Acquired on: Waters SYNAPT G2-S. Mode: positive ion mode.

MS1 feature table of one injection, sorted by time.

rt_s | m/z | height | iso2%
426 | 793.5829 | 4.6e3 | -
426 | 275.1744 | 4.3e3 | -
426 | 623.3111 | 3.3e3 | -
426 | 759.9668 | 3.1e3 | -
426 | 749.3621 | 1.8e3 | -
426 | 510.2502 | 1.8e3 | -
426 | 733.3493 | 1.8e3 | -
426 | 697.3398 | 1.7e3 | -
426 | 565.2931 | 1.6e3 | -
430 | 416.2176 | 1.1e4 | -
430 | 793.3772 | 9.0e3 | -
430 | 742.3492 | 7.7e3 | -
430 | 793.1725 | 3.8e3 | -
430 | 425.1762 | 3.7e3 | -
430 | 517.2648 | 3.6e3 | -
430 | 669.3306 | 2.0e3 | -
430 | 707.3340 | 1.9e3 | -
430 | 783.3760 | 1.8e3 | -
430 | 745.3594 | 1.7e3 | -
435 | 508.7567 | 9.7e3 | -
435 | 435.2043 | 6.7e3 | -
435 | 218.0760 | 6.7e3 | -
435 | 616.2996 | 4.4e3 | -
435 | 516.2650 | 4.3e3 | -
435 | 792.9776 | 4.3e3 | -
435 | 112.9563 | 4.0e3 | -
435 | 344.1939 | 3.6e3 | -
435 | 555.2861 | 3.4e3 | -
435 | 133.0613 | 3.0e3 | -
435 | 129.1027 | 2.8e3 | -
435 | 272.1706 | 2.8e3 | -
435 | 755.5628 | 2.6e3 | -
435 | 617.3113 | 2.6e3 | -
435 | 736.1582 | 2.5e3 | -
435 | 792.7765 | 1.7e3 | -
439 | 793.1834 | 6.4e3 | -
439 | 793.5768 | 3.1e3 | -
439 | 755.3633 | 2.8e3 | -
439 | 620.3099 | 2.3e3 | -
439 | 718.3627 | 2.0e3 | -
439 | 717.3265 | 1.6e3 | -
444 | 179.0485 | 1.3e4 | -
444 | 130.0502 | 7.9e3 | -
444 | 308.0901 | 6.3e3 | -
444 | 789.3755 | 5.9e3 | 61
444 | 559.0468 | 1.8e3 | -
444 | 789.5768 | 1.8e3 | -
444 | 648.3066 | 1.6e3 | -
448 | 540.2776 | 4.8e3 | -
448 | 147.0768 | 2.2e3 | -
448 | 602.3074 | 2.0e3 | -
451 | 629.8214 | 7.0e3 | -
451 | 606.5680 | 4.9e3 | -
451 | 567.2852 | 1.7e3 | -
456 | 702.4977 | 1.4e4 | -
456 | 797.5696 | 1.3e4 | -
456 | 684.3472 | 1.2e4 | -
456 | 598.4288 | 1.1e4 | -
456 | 619.1912 | 9.6e3 | -
456 | 782.3957 | 7.9e3 | -
456 | 598.3050 | 7.5e3 | -
456 | 707.3587 | 7.2e3 | -
456 | 668.3335 | 6.8e3 | -
456 | 612.3114 | 6.1e3 | -
456 | 606.3124 | 4.1e3 | -
456 | 614.3121 | 3.8e3 | -
456 | 715.3490 | 3.5e3 | -
456 | 427.1914 | 3.5e3 | -
456 | 692.7905 | 3.4e3 | -
456 | 784.3532 | 3.3e3 | -
456 | 624.3202 | 3.1e3 | -
456 | 736.3530 | 2.9e3 | -
456 | 631.3191 | 2.8e3 | -
456 | 785.3767 | 2.5e3 | -
456 | 645.2995 | 2.4e3 | -
460 | 670.6280 | 1.5e4 | -
460 | 621.0646 | 1.2e4 | -
460 | 619.3141 | 1.2e4 | -
460 | 695.2076 | 1.2e4 | -
460 | 695.3540 | 1.0e4 | -
460 | 689.3493 | 8.7e3 | -
460 | 682.3490 | 7.7e3 | -
460 | 707.5030 | 7.5e3 | -
460 | 749.2192 | 7.5e3 | -
460 | 707.6441 | 7.4e3 | -
460 | 695.4951 | 7.3e3 | -
460 | 641.3126 | 7.3e3 | -
460 | 707.7869 | 7.1e3 | -
460 | 694.3513 | 7.1e3 | -
460 | 705.9292 | 6.9e3 | -
460 | 707.9323 | 6.5e3 | -
460 | 664.3354 | 5.1e3 | -
460 | 826.4001 | 4.4e3 | -
460 | 532.2698 | 4.1e3 | -
460 | 705.6447 | 3.8e3 | -
460 | 798.3956 | 3.6e3 | -
460 | 630.3329 | 3.4e3 | -
460 | 378.9851 | 2.8e3 | -
465 | 102.0133 | 1.5e4 | -
465 | 847.8978 | 9.3e3 | -
465 | 138.9641 | 8.6e3 | -
465 | 335.0210 | 7.7e3 | -
465 | 179.9905 | 6.1e3 | -
465 | 671.1963 | 6.1e3 | -
465 | 166.9588 | 3.7e3 | -
465 | 691.3425 | 2.4e3 | -
465 | 667.3163 | 2.2e3 | -
465 | 548.2883 | 1.5e3 | -
469 | 485.3566 | 5.1e3 | -
469 | 680.9137 | 4.3e3 | -
469 | 465.1715 | 2.4e3 | -
469 | 608.3096 | 2.3e3 | -
469 | 599.3035 | 1.8e3 | -
474 | 646.7667 | 1.2e4 | -
474 | 592.9284 | 1.1e4 | -
474 | 677.7753 | 7.5e3 | -
474 | 681.3503 | 6.1e3 | -
474 | 476.2743 | 6.0e3 | -
474 | 566.2954 | 5.8e3 | -
474 | 596.3009 | 4.4e3 | -
474 | 461.2511 | 4.2e3 | -
478 | 112.1125 | 1.1e4 | -
478 | 129.1391 | 9.6e3 | -
478 | 529.9457 | 5.4e3 | -
478 | 377.2743 | 5.0e3 | -
478 | 146.1655 | 4.2e3 | -
478 | 706.3555 | 2.6e3 | -
478 | 487.2653 | 2.5e3 | -
478 | 778.3776 | 2.3e3 | -
478 | 759.3523 | 2.1e3 | -
478 | 777.3595 | 1.4e3 | -
481 | 539.2760 | 6.3e3 | -
481 | 649.1350 | 5.6e3 | -
481 | 275.0903 | 3.2e3 | -
481 | 457.2396 | 3.2e3 | -
481 | 230.1172 | 2.4e3 | -
481 | 718.3617 | 1.8e3 | -
481 | 765.3438 | 1.5e3 | -
487 | 727.3559 | 5.7e3 | -
487 | 683.0669 | 3.0e3 | -
487 | 676.3359 | 2.5e3 | -
487 | 642.3205 | 2.3e3 | -
487 | 759.5663 | 2.2e3 | -
490 | 243.1820 | 9.5e3 | -
490 | 412.2465 | 8.0e3 | -
490 | 285.1232 | 4.0e3 | -
490 | 666.3404 | 3.7e3 | -
490 | 239.0881 | 3.6e3 | -
490 | 217.1058 | 2.7e3 | -
490 | 302.1484 | 2.4e3 | -
490 | 492.2585 | 2.3e3 | -
490 | 793.3912 | 2.2e3 | -
490 | 173.0800 | 2.0e3 | -
495 | 841.4345 | 5.3e3 | -
495 | 827.3395 | 2.5e3 | -
495 | 693.3299 | 2.2e3 | -
495 | 214.9170 | 1.6e3 | -
495 | 527.1564 | 1.4e3 | -
495 | 525.2549 | 1.3e3 | -
499 | 729.3653 | 3.8e3 | -
499 | 644.3308 | 2.4e3 | -
499 | 800.3569 | 2.2e3 | -
499 | 574.2825 | 2.1e3 | -
499 | 730.3537 | 2.1e3 | -
499 | 708.3637 | 2.1e3 | -
499 | 795.3918 | 2.0e3 | -
499 | 516.1145 | 2.0e3 | -
499 | 723.3481 | 2.0e3 | -
499 | 761.3573 | 2.0e3 | -
499 | 811.3965 | 1.9e3 | -
499 | 652.3208 | 1.9e3 | -
499 | 517.1419 | 1.9e3 | -
499 | 754.3511 | 1.8e3 | -
499 | 602.3060 | 1.6e3 | -
499 | 543.2967 | 1.4e3 | -
504 | 796.9009 | 4.3e3 | -
504 | 550.2770 | 3.6e3 | -
504 | 702.3206 | 3.5e3 | -
504 | 645.3202 | 3.4e3 | -
504 | 740.3540 | 2.9e3 | -
504 | 720.3371 | 2.5e3 | -
504 | 764.3739 | 2.4e3 | -
504 | 683.3437 | 2.4e3 | -
504 | 581.2947 | 2.3e3 | -
504 | 658.3132 | 2.2e3 | -
504 | 755.3735 | 2.0e3 | -
504 | 191.9400 | 2.0e3 | -
504 | 670.3200 | 1.9e3 | -
504 | 775.3873 | 1.8e3 | -
504 | 653.3011 | 1.7e3 | -
504 | 797.3681 | 1.7e3 | -
504 | 589.3126 | 1.7e3 | -
504 | 710.3259 | 1.6e3 | -
504 | 794.3801 | 1.6e3 | -
504 | 847.4035 | 1.6e3 | -
508 | 120.0813 | 6.0e3 | -
508 | 713.3584 | 4.3e3 | -
508 | 589.2872 | 3.6e3 | -
508 | 578.9527 | 2.7e3 | -
508 | 220.9344 | 1.3e3 | -
511 | 672.3360 | 4.7e3 | -
511 | 680.3227 | 3.9e3 | -
511 | 527.7547 | 3.0e3 | -
511 | 520.9302 | 2.4e3 | -
511 | 646.3461 | 2.2e3 | -
511 | 837.4026 | 2.0e3 | -
511 | 669.3115 | 1.8e3 | -
511 | 625.3084 | 1.5e3 | -
516 | 505.7733 | 9.3e3 | -
516 | 279.6853 | 9.3e3 | -
516 | 552.2885 | 4.8e3 | -
516 | 516.7644 | 3.8e3 | -
516 | 562.2793 | 3.4e3 | -
516 | 582.2975 | 2.9e3 | -
516 | 620.3003 | 2.2e3 | -
516 | 280.0960 | 2.2e3 | -
516 | 564.2809 | 2.0e3 | -
516 | 714.3408 | 2.0e3 | -
516 | 579.2950 | 1.9e3 | -
516 | 671.3166 | 1.9e3 | -
516 | 706.3421 | 1.9e3 | -
516 | 732.3453 | 1.9e3 | -
520 | 416.2261 | 6.3e3 | -
520 | 551.2987 | 3.7e3 | -
520 | 427.1939 | 3.6e3 | -
520 | 584.2925 | 2.9e3 | -
520 | 782.3784 | 2.7e3 | -
520 | 768.3657 | 2.0e3 | -
520 | 727.3379 | 1.9e3 | -
520 | 848.3737 | 1.8e3 | -
520 | 765.3849 | 1.8e3 | -
520 | 568.2848 | 1.7e3 | -
520 | 613.2918 | 1.4e3 | -
520 | 668.3064 | 1.4e3 | -
525 | 819.3814 | 5.6e3 | -
525 | 293.1903 | 4.6e3 | -
525 | 585.3719 | 3.5e3 | -
525 | 593.5594 | 3.4e3 | -
525 | 456.2561 | 2.6e3 | -
525 | 782.3911 | 2.6e3 | -
525 | 705.3333 | 2.2e3 | -
525 | 694.3377 | 2.1e3 | -
525 | 744.3379 | 1.9e3 | -
525 | 783.3487 | 1.9e3 | -
525 | 733.3507 | 1.8e3 | -
525 | 790.0691 | 1.8e3 | -
525 | 413.2638 | 1.7e3 | -
525 | 195.9118 | 1.4e3 | -
529 | 593.0580 | 1.0e4 | -
529 | 592.8071 | 9.2e3 | -
529 | 633.3233 | 3.3e3 | -
529 | 229.1405 | 2.8e3 | -
529 | 712.3558 | 2.8e3 | -
529 | 472.2689 | 2.5e3 | -
529 | 780.3653 | 2.4e3 | -
529 | 468.2509 | 2.3e3 | -
529 | 621.2960 | 2.2e3 | -
529 | 711.3621 | 2.1e3 | -
529 | 624.3091 | 2.0e3 | -
529 | 675.3204 | 1.9e3 | -
529 | 745.3444 | 1.9e3 | -
529 | 805.3816 | 1.8e3 | -
529 | 746.3499 | 1.8e3 | -
529 | 791.3719 | 1.7e3 | -
529 | 601.2858 | 1.3e3 | -
534 | 179.0485 | 7.3e3 | -
534 | 471.2231 | 3.6e3 | -
534 | 677.3381 | 3.0e3 | -
534 | 623.3064 | 2.5e3 | -
534 | 301.0731 | 2.4e3 | -
534 | 787.3628 | 1.9e3 | -
534 | 508.2658 | 1.9e3 | -
534 | 560.2951 | 1.8e3 | -
534 | 689.3431 | 1.6e3 | -
534 | 508.2496 | 1.6e3 | -
538 | 273.1667 | 1.3e4 | -
538 | 571.3133 | 5.5e3 | -
538 | 631.3305 | 5.1e3 | -
538 | 567.2744 | 2.7e3 | -
538 | 743.3760 | 2.3e3 | -
538 | 676.3152 | 2.2e3 | -
538 | 843.3991 | 2.2e3 | -
538 | 797.3929 | 1.9e3 | -
538 | 622.2996 | 1.7e3 | -
538 | 670.3433 | 1.6e3 | -
538 | 578.2654 | 1.5e3 | -
538 | 501.2761 | 1.3e3 | -
541 | 605.8081 | 1.3e4 | -
541 | 554.2742 | 1.2e4 | -
541 | 576.2552 | 1.0e4 | -
541 | 629.8223 | 9.0e3 | -
541 | 365.2747 | 8.0e3 | -
541 | 561.2814 | 5.6e3 | -
541 | 789.3751 | 5.1e3 | -
541 | 610.2529 | 4.7e3 | -
541 | 640.8131 | 3.2e3 | -
541 | 789.3981 | 3.0e3 | -
541 | 180.1022 | 2.9e3 | -
541 | 303.1692 | 2.7e3 | -
541 | 773.3861 | 2.5e3 | -
541 | 331.0804 | 2.1e3 | -
541 | 742.3612 | 2.1e3 | -
541 | 545.3029 | 2.0e3 | -
541 | 660.3179 | 2.0e3 | -
541 | 751.3675 | 1.7e3 | -
541 | 606.2957 | 1.6e3 | -
541 | 737.3495 | 1.5e3 | -
546 | 112.1126 | 8.2e3 | -
546 | 616.2976 | 6.4e3 | -
546 | 507.1111 | 4.2e3 | -
546 | 587.3152 | 4.1e3 | -
546 | 259.1422 | 3.0e3 | -
546 | 690.3380 | 2.3e3 | -
546 | 674.3228 | 2.0e3 | -
546 | 726.3453 | 1.9e3 | -
546 | 511.7580 | 1.8e3 | -
546 | 701.3254 | 1.8e3 | -
546 | 744.3633 | 1.7e3 | -
546 | 732.3553 | 1.7e3 | -
546 | 511.2547 | 1.6e3 | -
550 | 203.2229 | 1.4e4 | -
550 | 494.2643 | 5.6e3 | -
550 | 784.3634 | 2.9e3 | -
550 | 582.3072 | 2.3e3 | -
550 | 762.3397 | 2.2e3 | -
550 | 802.3712 | 2.0e3 | -
550 | 795.3733 | 1.8e3 | -
550 | 677.0059 | 1.8e3 | -
555 | 649.1343 | 7.4e3 | -
555 | 544.2955 | 7.1e3 | -
555 | 528.8213 | 5.4e3 | -
555 | 410.5671 | 5.2e3 | -
555 | 493.7649 | 5.2e3 | -
555 | 494.0138 | 4.4e3 | -
555 | 658.3502 | 4.0e3 | -
555 | 635.3120 | 3.6e3 | -
555 | 662.3285 | 3.1e3 | -
555 | 510.6060 | 2.9e3 | -
555 | 652.3402 | 2.7e3 | -
555 | 729.3713 | 2.2e3 | -
555 | 655.3291 | 1.7e3 | -
559 | 615.3444 | 1.4e4 | -
559 | 119.0860 | 2.7e3 | -
564 | 351.0153 | 6.5e3 | -
564 | 704.3330 | 2.7e3 | -
564 | 383.2065 | 2.5e3 | -
564 | 658.3282 | 2.4e3 | -
564 | 517.2726 | 2.0e3 | -
568 | 498.2791 | 8.9e3 | -
568 | 622.0698 | 6.2e3 | -
568 | 836.4140 | 5.5e3 | -
568 | 601.3189 | 3.3e3 | -
568 | 739.3517 | 1.7e3 | -
571 | 341.1092 | 1.1e4 | -
571 | 622.3202 | 9.9e3 | -
571 | 779.3804 | 7.0e3 | -
571 | 727.3450 | 4.3e3 | -
571 | 744.3486 | 3.4e3 | -
571 | 818.3973 | 3.1e3 | -
571 | 785.3775 | 3.0e3 | -
571 | 745.3645 | 2.6e3 | -
571 | 704.3524 | 1.9e3 | -
576 | 308.0904 | 9.2e3 | -
576 | 384.7700 | 5.7e3 | -
576 | 761.3713 | 2.7e3 | -
576 | 813.3964 | 2.6e3 | -
576 | 824.3891 | 2.4e3 | -
580 | 797.4037 | 1.5e4 | -
580 | 133.0634 | 9.3e3 | -
580 | 742.3503 | 9.2e3 | -
580 | 688.3495 | 7.9e3 | -
580 | 673.3427 | 7.1e3 | -
580 | 267.1022 | 6.6e3 | -
585 | 718.3753 | 1.1e4 | -
585 | 569.3075 | 7.7e3 | -
585 | 297.0577 | 6.7e3 | -
585 | 606.3137 | 6.3e3 | -
585 | 300.1971 | 5.7e3 | -
585 | 803.3852 | 4.5e3 | -
589 | 718.3611 | 1.1e4 | -
589 | 503.3006 | 7.8e3 | -
589 | 525.2813 | 6.6e3 | -
589 | 636.3240 | 3.5e3 | -
594 | 689.3537 | 1.1e4 | -
594 | 763.3749 | 7.8e3 | -
594 | 784.3820 | 7.0e3 | -
594 | 485.1165 | 6.9e3 | -
594 | 828.3955 | 4.8e3 | -
594 | 800.3954 | 4.7e3 | -
594 | 154.9827 | 4.7e3 | -
594 | 811.3994 | 4.1e3 | -
598 | 631.3246 | 1.1e4 | -
598 | 833.4116 | 9.3e3 | -
598 | 695.3559 | 8.2e3 | -
598 | 832.4033 | 6.6e3 | -
598 | 682.3496 | 6.1e3 | -
598 | 848.4109 | 6.1e3 | -
598 | 801.3931 | 6.0e3 | -
598 | 783.3893 | 5.9e3 | -
598 | 683.3523 | 5.7e3 | -
